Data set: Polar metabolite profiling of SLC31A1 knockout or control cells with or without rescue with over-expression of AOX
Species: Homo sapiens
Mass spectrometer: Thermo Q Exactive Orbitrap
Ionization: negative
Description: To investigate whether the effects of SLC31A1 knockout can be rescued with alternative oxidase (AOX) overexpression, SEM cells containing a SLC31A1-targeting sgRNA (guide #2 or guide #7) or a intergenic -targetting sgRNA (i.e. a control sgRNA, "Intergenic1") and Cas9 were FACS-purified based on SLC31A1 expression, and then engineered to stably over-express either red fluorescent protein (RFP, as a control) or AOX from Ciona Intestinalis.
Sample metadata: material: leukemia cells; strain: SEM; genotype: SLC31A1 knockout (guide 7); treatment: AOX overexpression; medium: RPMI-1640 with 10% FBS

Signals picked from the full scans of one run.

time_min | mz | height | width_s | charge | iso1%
10.47 | 521.115 | 1.9e5 | 18 | 1 | 28
10.47 | 421.063 | 1.8e5 | 15 | - | -
10.47 | 290.100 | 1.8e5 | 21 | - | -
10.47 | 481.065 | 1.8e5 | 12 | - | -
10.47 | 347.003 | 1.8e5 | 6 | - | -
10.47 | 465.090 | 1.5e5 | 14 | - | -
10.47 | 493.064 | 1.5e5 | 12 | - | -
10.47 | 536.058 | 1.4e5 | 6 | - | -
10.47 | 277.037 | 9.9e4 | 8 | - | -
10.47 | 426.042 | 9.5e4 | 6 | - | -
10.47 | 213.041 | 9.5e4 | 14 | - | -
10.47 | 522.977 | 9.2e4 | 8 | - | -
10.47 | 102.020 | 8.7e4 | 23 | - | -
10.47 | 237.026 | 8.4e4 | 12 | - | -
10.47 | 437.076 | 8.4e4 | 9 | - | -
10.47 | 463.056 | 8.3e4 | 10 | - | -
10.49 | 539.070 | 9.8e4 | 14 | - | -
10.50 | 168.991 | 1.4e6 | 12 | - | -
10.50 | 275.041 | 6.6e5 | 12 | 1 | 14
10.50 | 125.025 | 2.6e5 | 15 | - | -
10.50 | 365.074 | 2.0e5 | 12 | - | -
10.50 | 379.069 | 1.8e5 | 23 | - | -
10.50 | 239.078 | 1.8e5 | 9 | - | -
10.50 | 249.062 | 1.8e5 | 15 | - | -
10.50 | 257.031 | 1.7e5 | 17 | - | -
10.50 | 215.033 | 1.6e5 | 11 | - | -
10.50 | 381.069 | 1.4e5 | 16 | - | -
10.50 | 395.064 | 1.4e5 | 6 | - | -
10.50 | 159.030 | 1.3e5 | 20 | - | -
10.50 | 129.092 | 9.4e4 | 12 | - | -
10.52 | 323.063 | 8.5e5 | 28 | 1 | 15
10.52 | 279.036 | 2.3e5 | 21 | - | -
10.52 | 579.104 | 1.9e5 | 11 | - | -
10.52 | 304.040 | 9.8e4 | 15 | - | -
10.52 | 357.047 | 8.6e4 | 14 | - | -
10.53 | 392.016 | 1.3e6 | 7 | - | -
10.53 | 377.014 | 1.2e6 | 12 | 1 | 13
10.53 | 88.988 | 1.0e6 | 5 | - | -
10.53 | 326.975 | 1.5e5 | 9 | - | -
10.53 | 185.987 | 1.1e5 | 33 | - | -
10.53 | 156.001 | 9.4e4 | 11 | - | -
10.53 | 108.992 | 8.7e4 | 27 | - | -
10.53 | 519.100 | 8.1e4 | 23 | - | -
10.53 | 529.069 | 8.1e4 | 11 | - | -
10.55 | 197.997 | 2.2e5 | 26 | - | -
10.55 | 154.996 | 1.3e5 | 6 | - | -
10.55 | 198.061 | 9.5e4 | 18 | - | -
10.55 | 328.938 | 9.2e4 | 11 | - | -
10.55 | 248.050 | 8.5e4 | 5 | - | -
10.55 | 185.082 | 7.9e4 | 9 | - | -
10.55 | 154.048 | 7.8e4 | 8 | - | -
10.58 | 135.021 | 2.0e5 | 8 | - | -
10.58 | 153.990 | 1.6e5 | 11 | - | -
10.58 | 222.062 | 1.5e5 | 12 | - | -
10.58 | 207.093 | 1.1e5 | 17 | - | -
10.58 | 364.053 | 9.4e4 | 20 | - | -
10.58 | 599.112 | 8.3e4 | 23 | - | -
10.60 | 135.024 | 1.5e6 | 6 | - | -
10.60 | 135.023 | 7.1e5 | 11 | - | -
10.60 | 135.073 | 6.1e5 | 5 | - | -
10.60 | 279.053 | 4.8e5 | 15 | - | -
10.60 | 422.993 | 3.5e5 | 29 | - | -
10.60 | 422.999 | 2.5e5 | 6 | - | -
10.60 | 338.074 | 1.8e5 | 9 | - | -
10.60 | 452.993 | 1.7e5 | 15 | - | -
10.60 | 105.758 | 1.2e5 | 20 | - | -
10.60 | 266.088 | 1.2e5 | 12 | - | -
10.60 | 531.084 | 1.1e5 | 15 | - | -
10.60 | 634.048 | 9.3e4 | 9 | - | -
10.60 | 449.075 | 9.1e4 | 6 | - | -
10.60 | 423.255 | 8.9e4 | 7 | - | -
10.60 | 97.030 | 8.3e4 | 15 | - | -
10.62 | 459.001 | 1.7e5 | 20 | - | -
10.63 | 437.020 | 1.7e6 | 20 | - | -
10.63 | 209.019 | 8.1e5 | 20 | - | -
10.63 | 261.025 | 8.0e5 | 11 | 1 | 14
10.63 | 247.046 | 6.0e5 | 15 | - | -
10.63 | 332.063 | 4.8e5 | 14 | - | -
10.63 | 207.025 | 3.4e5 | 12 | - | -
10.63 | 467.086 | 2.5e5 | 18 | 1 | 25
10.63 | 74.001 | 1.7e5 | 15 | - | -
10.63 | 647.007 | 1.7e5 | 8 | 1 | 15
10.63 | 182.997 | 1.7e5 | 12 | - | -
10.63 | 143.072 | 1.5e5 | 11 | - | -
10.63 | 424.055 | 1.5e5 | 9 | - | -
10.63 | 521.059 | 1.2e5 | 9 | - | -
10.63 | 262.057 | 1.2e5 | 10 | - | -
10.63 | 185.112 | 1.1e5 | 6 | - | -
10.63 | 127.999 | 8.4e4 | 12 | - | -
10.65 | 135.025 | 1.4e6 | 11 | - | -
10.65 | 217.036 | 1.4e6 | 15 | - | -
10.65 | 135.045 | 2.5e5 | 8 | - | -
10.65 | 135.014 | 2.4e5 | 9 | - | -
10.65 | 111.020 | 1.9e5 | 451 | - | -
10.65 | 86.001 | 9.8e4 | 8 | - | -
10.65 | 90.028 | 9.7e4 | 12 | - | -
10.65 | 439.074 | 8.6e4 | 8 | - | -
10.65 | 336.058 | 8.4e4 | 15 | - | -
10.65 | 573.106 | 7.8e4 | 18 | - | -
10.67 | 257.982 | 2.1e5 | 3 | - | -
10.67 | 422.964 | 2.1e5 | 29 | - | -
10.67 | 438.023 | 2.0e5 | 18 | 1 | 33
10.68 | 135.035 | 1.7e6 | 18 | - | -
10.68 | 135.034 | 1.4e6 | 18 | - | -
10.68 | 228.997 | 6.5e5 | 21 | - | -
10.68 | 365.086 | 5.4e5 | 20 | - | -
10.68 | 157.012 | 4.8e5 | 21 | - | -
10.68 | 416.041 | 4.0e5 | 15 | 1 | 40
10.68 | 273.025 | 3.7e5 | 20 | - | -
10.68 | 438.982 | 2.7e5 | 14 | 1 | 21
10.68 | 195.051 | 2.4e5 | 17 | - | -
10.68 | 135.042 | 2.2e5 | 5 | - | -
10.68 | 497.056 | 2.1e5 | 11 | - | -
10.68 | 197.009 | 1.5e5 | 17 | - | -
10.68 | 210.023 | 9.7e4 | 9 | - | -
10.68 | 152.036 | 8.8e4 | 6 | - | -
10.70 | 456.994 | 8.1e5 | 21 | 1 | 21
10.70 | 135.037 | 6.0e5 | 12 | - | -
10.70 | 135.071 | 5.7e5 | 17 | - | -
10.70 | 307.048 | 4.5e5 | 17 | - | -
10.70 | 423.053 | 3.9e5 | 15 | - | -
10.70 | 207.025 | 3.6e5 | 12 | - | -
10.70 | 534.969 | 2.0e5 | 14 | 1 | 33
10.70 | 218.039 | 1.8e5 | 11 | - | -
10.72 | 311.063 | 9.1e5 | 17 | - | -
10.73 | 134.988 | 6.0e5 | 11 | - | -
10.73 | 71.014 | 3.4e5 | 6 | - | -
10.73 | 289.033 | 2.8e5 | 14 | - | -
10.73 | 571.092 | 2.2e5 | 12 | - | -
10.73 | 291.036 | 1.9e5 | 47 | - | -
10.73 | 171.103 | 1.4e5 | 493 | - | -
10.73 | 445.063 | 1.0e5 | 14 | - | -
10.73 | 422.793 | 8.7e4 | 11 | - | -
10.73 | 593.075 | 8.0e4 | 23 | - | -
10.75 | 88.988 | 1.7e6 | 15 | - | -
10.75 | 87.009 | 8.6e5 | 14 | - | -
10.75 | 378.037 | 8.0e5 | 27 | - | -
10.75 | 362.042 | 5.7e5 | 22 | - | -
10.75 | 364.072 | 2.9e5 | 21 | - | -
10.75 | 207.005 | 2.8e5 | 8 | - | -
10.75 | 146.046 | 2.0e5 | 8 | - | -
10.75 | 312.066 | 1.4e5 | 15 | - | -
10.75 | 118.030 | 1.1e5 | 48 | - | -
10.75 | 189.052 | 1.1e5 | 15 | - | -
10.75 | 143.035 | 9.9e4 | 9 | - | -
10.75 | 114.056 | 8.5e4 | 23 | - | -
10.75 | 142.014 | 8.2e4 | 11 | - | -
10.78 | 505.989 | 8.7e5 | 18 | 1 | 16
10.78 | 351.038 | 7.4e5 | 34 | - | -
10.78 | 527.958 | 2.7e5 | 19 | - | -
10.78 | 350.042 | 2.2e5 | 27 | - | -
10.78 | 317.052 | 1.5e5 | 16 | - | -
10.78 | 153.019 | 1.5e5 | 11 | - | -
10.78 | 527.069 | 1.5e5 | 20 | - | -
10.78 | 134.985 | 1.3e5 | 6 | - | -
10.78 | 306.052 | 1.2e5 | 21 | - | -
10.78 | 578.961 | 1.2e5 | 14 | - | -
10.80 | 439.092 | 1.0e5 | 9 | - | -
10.80 | 78.959 | 3.2e5 | 18 | - | -
10.80 | 282.021 | 2.3e5 | 9 | - | -
10.80 | 176.020 | 2.0e5 | 11 | - | -
10.80 | 104.035 | 1.7e5 | 12 | - | -
10.80 | 135.019 | 1.3e5 | 6 | - | -
10.80 | 381.038 | 1.2e5 | 14 | - | -
10.80 | 130.015 | 1.1e5 | 11 | - | -
10.80 | 172.025 | 9.7e4 | 21 | - | -
10.83 | 135.073 | 3.7e5 | 8 | - | -
10.83 | 71.014 | 3.2e5 | 11 | - | -
10.83 | 364.042 | 2.8e5 | 19 | - | -
10.83 | 263.476 | 2.7e5 | 16 | - | -
10.83 | 323.030 | 1.6e5 | 12 | - | -
10.83 | 353.010 | 1.3e5 | 11 | - | -
10.83 | 261.073 | 1.1e5 | 12 | - | -
10.83 | 539.126 | 9.0e4 | 32 | 1 | 15
10.83 | 352.042 | 8.9e4 | 29 | - | -
10.83 | 157.051 | 8.3e4 | 8 | - | -
10.85 | 317.016 | 2.3e5 | 12 | 1 | 28
10.85 | 462.061 | 8.8e4 | 20 | 1 | 46
10.85 | 291.084 | 4.6e5 | 32 | - | -
10.85 | 175.036 | 4.4e5 | 5 | - | -
10.85 | 249.026 | 1.6e5 | 11 | - | -
10.85 | 143.072 | 1.3e5 | 221 | - | -
10.85 | 140.035 | 1.2e5 | 33 | - | -
10.85 | 381.048 | 1.2e5 | 12 | - | -
10.85 | 185.987 | 1.0e5 | 18 | - | -
10.85 | 268.040 | 9.6e4 | 5 | - | -
10.85 | 185.009 | 8.8e4 | 8 | - | -
10.88 | 135.037 | 6.1e5 | 6 | - | -
10.88 | 129.056 | 1.4e5 | 307 | - | -
10.88 | 134.047 | 1.2e5 | 21 | - | -
10.88 | 263.977 | 9.4e4 | 12 | - | -
10.88 | 528.960 | 9.2e4 | 17 | - | -
10.88 | 129.039 | 8.1e4 | 6 | - | -
10.90 | 461.058 | 4.9e5 | 15 | - | -
10.90 | 254.992 | 1.9e5 | 11 | - | -
10.90 | 289.116 | 1.9e5 | 11 | - | -
10.90 | 169.014 | 1.3e5 | 18 | - | -
10.90 | 129.092 | 1.3e5 | 27 | - | -
10.90 | 543.095 | 1.3e5 | 11 | 1 | 36
10.90 | 157.087 | 1.3e5 | 75 | - | -
10.90 | 633.002 | 1.2e5 | 15 | 1 | 13
10.90 | 310.051 | 1.1e5 | 17 | - | -
10.90 | 336.077 | 1.1e5 | 14 | - | -
10.90 | 234.062 | 1.0e5 | 8 | - | -
10.90 | 171.067 | 8.8e4 | 6 | - | -
10.90 | 179.020 | 8.7e4 | 12 | - | -
10.90 | 230.025 | 8.1e4 | 4 | - | -
10.90 | 176.040 | 8.1e4 | 9 | - | -
10.92 | 362.052 | 9.4e5 | 12 | - | -
10.93 | 132.030 | 1.6e6 | 11 | - | -
10.93 | 335.074 | 1.0e6 | 12 | - | -
10.93 | 309.047 | 9.2e5 | 17 | - | -
10.93 | 135.025 | 6.5e5 | 15 | - | -
10.93 | 275.041 | 5.8e5 | 18 | - | -
10.93 | 108.004 | 3.1e5 | 95 | - | -
10.93 | 391.033 | 2.3e5 | 6 | - | -
10.93 | 483.044 | 2.2e5 | 12 | - | -
10.93 | 199.171 | 1.8e5 | 449 | - | -
10.93 | 570.074 | 1.4e5 | 12 | - | -
10.93 | 189.022 | 1.3e5 | 27 | - | -
10.93 | 123.056 | 1.0e5 | 29 | - | -
10.93 | 159.030 | 9.2e4 | 35 | - | -
10.95 | 241.012 | 4.3e5 | 9 | 1 | 10
10.95 | 422.977 | 1.1e5 | 5 | - | -
10.95 | 175.036 | 1.4e6 | 11 | - | -
10.95 | 197.977 | 2.3e5 | 18 | - | -
10.95 | 477.069 | 2.0e5 | 13 | - | -
10.95 | 88.040 | 1.2e5 | 17 | - | -
10.95 | 154.995 | 1.2e5 | 14 | - | -
10.95 | 338.967 | 1.1e5 | 10 | - | -
10.95 | 239.004 | 1.1e5 | 23 | - | -
10.95 | 355.053 | 1.0e5 | 25 | - | -
10.95 | 172.958 | 9.2e4 | 11 | - | -
10.95 | 198.062 | 9.2e4 | 18 | - | -
10.95 | 139.004 | 9.1e4 | 8 | - | -
10.98 | 87.009 | 7.2e5 | 5 | - | -
10.98 | 281.052 | 3.5e5 | 30 | - | -
10.98 | 299.042 | 2.7e5 | 11 | 1 | 22
10.98 | 197.996 | 2.4e5 | 38 | - | -
10.98 | 505.085 | 2.3e5 | 17 | - | -
10.98 | 319.045 | 2.0e5 | 17 | - | -
10.98 | 154.003 | 1.8e5 | 17 | - | -
10.98 | 329.052 | 1.5e5 | 14 | - | -
10.98 | 363.057 | 1.3e5 | 24 | - | -
10.98 | 201.052 | 1.3e5 | 15 | - | -
10.98 | 185.082 | 1.0e5 | 15 | - | -
10.98 | 380.093 | 9.8e4 | 30 | - | -
10.98 | 348.058 | 8.1e4 | 5 | - | -
11.00 | 88.988 | 1.7e6 | 6 | - | -
11.00 | 451.074 | 8.8e5 | 16 | - | -
11.00 | 263.041 | 3.6e5 | 19 | 1 | 16
11.00 | 108.004 | 3.6e5 | 20 | - | -
11.00 | 134.989 | 3.1e5 | 11 | - | -
11.00 | 71.014 | 2.7e5 | 14 | - | -
11.00 | 357.047 | 2.0e5 | 10 | - | -
11.00 | 479.105 | 1.9e5 | 26 | - | -
11.00 | 395.028 | 1.6e5 | 23 | - | -
11.00 | 417.069 | 1.5e5 | 22 | - | -
11.00 | 201.004 | 1.3e5 | 8 | - | -
11.00 | 313.021 | 8.7e4 | 12 | - | -
11.00 | 84.009 | 8.2e4 | 8 | - | -
11.02 | 379.089 | 2.8e5 | 84 | - | -
11.03 | 135.025 | 4.5e5 | 21 | - | -
11.03 | 197.994 | 2.3e5 | 18 | - | -
11.03 | 452.077 | 1.5e5 | 15 | - | -
11.03 | 206.031 | 1.2e5 | 18 | - | -
11.03 | 185.112 | 1.0e5 | 29 | - | -
11.03 | 177.041 | 9.6e4 | 21 | - | -
11.03 | 259.023 | 9.1e4 | 7 | - | -
11.03 | 435.115 | 9.1e4 | 26 | - | -
11.06 | 99.009 | 8.1e5 | 6 | - | -
11.06 | 433.063 | 2.1e5 | 18 | - | -
11.06 | 367.053 | 2.0e5 | 34 | 1 | 8
11.06 | 107.991 | 9.4e4 | 17 | - | -
11.08 | 368.978 | 1.3e5 | 11 | 1 | 12
11.08 | 285.073 | 1.1e5 | 9 | - | -
11.08 | 205.036 | 1.0e5 | 8 | - | -
11.08 | 101.061 | 9.1e4 | 15 | - | -
11.11 | 334.011 | 1.2e6 | 8 | - | -
11.11 | 343.032 | 3.7e5 | 19 | - | -
11.11 | 342.077 | 3.3e5 | 13 | - | -
11.11 | 303.084 | 3.3e5 | 11 | - | -
11.11 | 72.993 | 3.2e5 | 23 | - | -
11.11 | 557.083 | 2.2e5 | 13 | 1 | 23
11.11 | 221.031 | 1.1e5 | 6 | - | -
11.11 | 245.994 | 9.7e4 | 8 | - | -
11.13 | 246.991 | 3.9e5 | 7 | 1 | 12
11.13 | 263.022 | 2.9e5 | 10 | - | -
11.13 | 88.988 | 1.6e6 | 8 | - | -
11.13 | 149.009 | 7.8e5 | 14 | - | -
11.13 | 468.067 | 2.4e5 | 9 | - | -
11.13 | 184.986 | 2.2e5 | 17 | - | -
11.13 | 365.018 | 1.6e5 | 8 | - | -
11.13 | 439.074 | 9.4e4 | 17 | - | -
11.13 | 344.035 | 7.8e4 | 14 | - | -
11.15 | 291.017 | 2.2e5 | 15 | 1 | 8
11.15 | 235.046 | 1.9e5 | 19 | - | -
11.16 | 99.009 | 9.7e5 | 267 | - | -
11.16 | 157.012 | 3.2e5 | 17 | - | -
11.16 | 257.982 | 3.0e5 | 3 | - | -
11.16 | 295.031 | 1.3e5 | 5 | - | -
11.16 | 150.002 | 1.1e5 | 30 | - | -
11.16 | 152.036 | 8.7e4 | 9 | - | -
11.16 | 174.041 | 8.5e4 | 23 | - | -
11.16 | 541.085 | 8.5e4 | 26 | - | -
11.16 | 441.091 | 7.8e4 | 18 | - | -
11.16 | 406.044 | 7.8e4 | 10 | - | -
11.18 | 402.012 | 1.3e6 | 15 | 1 | 12
11.18 | 197.997 | 2.7e5 | 18 | - | -
11.18 | 119.035 | 1.2e5 | 11 | - | -
11.18 | 172.958 | 9.0e4 | 8 | - | -
11.21 | 135.036 | 3.1e5 | 12 | - | -
11.21 | 265.057 | 2.9e5 | 15 | 1 | 16
11.21 | 154.996 | 2.1e5 | 11 | - | -
11.21 | 426.070 | 1.6e5 | 29 | 1 | 12
11.21 | 365.073 | 1.5e5 | 99 | - | -
11.21 | 157.014 | 1.0e5 | 20 | - | -
11.21 | 116.983 | 9.5e4 | 9 | - | -
11.21 | 153.019 | 9.3e4 | 9 | - | -
11.21 | 303.017 | 8.8e4 | 6 | - | -
11.23 | 610.037 | 8.0e4 | 11 | - | -
11.23 | 154.003 | 1.8e5 | 11 | - | -
11.23 | 337.049 | 1.7e5 | 8 | - | -
11.23 | 87.045 | 1.1e5 | 47 | - | -
11.23 | 170.010 | 9.8e4 | 17 | - | -
11.23 | 154.048 | 8.9e4 | 14 | - | -
11.26 | 365.037 | 2.4e5 | 12 | - | -
11.26 | 168.981 | 1.7e5 | 11 | - | -
11.26 | 286.029 | 9.6e4 | 12 | - | -
11.26 | 249.062 | 9.5e4 | 12 | - | -
11.29 | 285.026 | 8.4e5 | 13 | - | -
11.29 | 305.052 | 5.0e5 | 14 | - | -
11.29 | 483.044 | 4.6e5 | 6 | - | -
11.29 | 100.988 | 2.5e5 | 6 | - | -
11.29 | 295.068 | 2.4e5 | 18 | - | -
11.29 | 291.053 | 1.6e5 | 15 | - | -
11.29 | 482.047 | 1.2e5 | 6 | - | -
11.29 | 495.044 | 1.1e5 | 6 | - | -
11.29 | 336.026 | 1.0e5 | 8 | - | -
11.29 | 411.079 | 9.8e4 | 13 | - | -
11.29 | 440.999 | 8.7e4 | 10 | - | -
11.29 | 149.046 | 8.2e4 | 18 | - | -
11.29 | 257.031 | 8.0e4 | 31 | - | -
11.31 | 193.036 | 4.2e5 | 14 | - | -
11.31 | 198.986 | 2.8e5 | 41 | - | -
11.31 | 197.977 | 2.7e5 | 20 | - | -
11.31 | 237.026 | 1.2e5 | 9 | - | -
11.31 | 188.020 | 8.7e4 | 18 | - | -
11.31 | 371.539 | 7.7e4 | 12 | - | -
11.33 | 279.036 | 1.7e6 | 12 | 1 | 12
11.33 | 439.034 | 2.0e5 | 9 | - | -
11.33 | 353.054 | 7.9e4 | 12 | - | -
11.34 | 100.988 | 7.2e5 | 5 | - | -
11.34 | 424.043 | 7.1e5 | 10 | - | -
11.34 | 337.023 | 4.1e5 | 8 | - | -
11.34 | 108.004 | 4.0e5 | 26 | - | -
11.34 | 410.103 | 2.5e5 | 21 | 1 | 23
11.34 | 71.014 | 2.2e5 | 20 | - | -
11.34 | 88.984 | 1.8e5 | 11 | - | -
11.34 | 127.999 | 1.5e5 | 72 | - | -
11.34 | 381.079 | 1.3e5 | 21 | - | -
11.34 | 439.054 | 1.1e5 | 10 | - | -
11.34 | 250.950 | 9.8e4 | 9 | - | -
11.34 | 247.008 | 9.7e4 | 6 | - | -
11.34 | 269.041 | 9.6e4 | 12 | - | -
11.34 | 643.121 | 8.2e4 | 12 | - | -
11.36 | 381.049 | 1.0e6 | 15 | 1 | 14
11.36 | 485.060 | 3.3e5 | 10 | - | -
11.36 | 409.100 | 1.4e6 | 25 | - | -
11.36 | 87.009 | 9.2e5 | 8 | - | -
11.36 | 362.085 | 4.8e5 | 17 | - | -
11.36 | 426.042 | 3.4e5 | 8 | - | -
11.36 | 245.031 | 2.8e5 | 23 | - | -
11.36 | 417.053 | 2.2e5 | 6 | - | -
11.36 | 338.967 | 1.6e5 | 9 | - | -
11.36 | 179.020 | 1.0e5 | 23 | - | -
11.36 | 164.984 | 9.7e4 | 14 | - | -
11.36 | 165.031 | 8.9e4 | 8 | - | -
11.36 | 328.928 | 8.3e4 | 6 | - | -
11.39 | 426.058 | 5.7e5 | 11 | - | -
11.39 | 301.021 | 3.4e5 | 11 | 1 | 13
11.39 | 211.035 | 3.0e5 | 17 | - | -
11.39 | 345.059 | 2.7e5 | 17 | - | -
11.39 | 215.057 | 1.9e5 | 21 | - | -
11.39 | 201.041 | 1.5e5 | 34 | - | -
11.39 | 467.086 | 1.4e5 | 23 | - | -
11.39 | 320.995 | 1.1e5 | 8 | - | -
11.39 | 241.036 | 1.1e5 | 20 | - | -
11.39 | 408.047 | 1.1e5 | 17 | - | -
11.39 | 84.009 | 9.6e4 | 15 | - | -
11.41 | 298.917 | 1.6e6 | 11 | - | -
11.41 | 306.016 | 1.4e6 | 13 | - | -
11.41 | 304.996 | 1.2e6 | 9 | - | -
11.41 | 88.985 | 6.2e5 | 6 | - | -
11.41 | 128.968 | 5.4e5 | 14 | - | -
11.41 | 263.022 | 5.1e5 | 12 | 1 | 3
11.41 | 322.971 | 4.6e5 | 8 | - | -
11.41 | 233.011 | 4.3e5 | 6 | - | -
11.41 | 441.051 | 4.0e5 | 17 | 1 | 12
11.41 | 365.018 | 3.1e5 | 6 | - | -
